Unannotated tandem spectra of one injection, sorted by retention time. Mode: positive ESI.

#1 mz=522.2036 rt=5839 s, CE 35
406.0529 536
487.0717 314
491.4316 76
503.3951 511
504.7236 999

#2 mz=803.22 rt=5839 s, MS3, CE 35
309.0524 250
329.3895 128
417.0181 260
551.1209 221
567.2343 60
611.1999 309
655.5585 280
699.4164 999

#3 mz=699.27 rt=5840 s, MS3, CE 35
251.1232 997
356.9714 386
373.1461 999
400.7009 692
417.1030 396
595.2304 913

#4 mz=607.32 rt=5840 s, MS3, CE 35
495.3304 265
551.2485 999

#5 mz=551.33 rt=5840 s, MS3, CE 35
439.2605 49
495.3930 999

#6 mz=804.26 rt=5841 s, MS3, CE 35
330.3106 156
477.9703 221
595.4519 238
653.4739 275
654.8817 140
700.4883 999
716.3634 141

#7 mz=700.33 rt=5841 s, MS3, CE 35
217.2285 183
265.1643 130
296.9687 73
308.9557 95
353.0822 148
373.2385 387
383.3470 220
399.5784 348
401.6265 142
479.1588 178
492.4886 169
505.0039 222
506.8725 77
593.1164 103
595.3218 875
596.3309 999
656.3892 150
681.1127 110

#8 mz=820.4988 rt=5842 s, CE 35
308.9561 32
329.1942 48
373.3702 39
477.3880 31
523.1169 35
595.1769 58
611.2341 66
655.2031 20
681.2458 21
699.3185 539
803.3479 999

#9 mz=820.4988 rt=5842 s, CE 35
251.1963 21
329.3509 83
330.1825 24
353.0473 23
373.0864 28
417.0416 31
477.3599 80
478.2367 38
479.2485 30
523.3856 28
594.4316 54
595.2486 41
596.2281 44
699.3499 508
700.2899 457
716.3831 31
803.3480 999
804.3904 753

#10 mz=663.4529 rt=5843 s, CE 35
551.3516 443
607.3941 999

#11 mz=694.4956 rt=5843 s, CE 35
607.3329 55
663.4012 999

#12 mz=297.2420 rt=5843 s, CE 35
138.9629 50
183.1054 24
197.0657 119
211.0831 22
239.2192 234
251.2061 31
261.2516 21
279.2062 999

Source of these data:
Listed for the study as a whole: food metagenome, blank sample
MS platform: LTQ-FT (Thermo Fisher Scientific)
Run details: organism: food metagenome; food: Honey
Title: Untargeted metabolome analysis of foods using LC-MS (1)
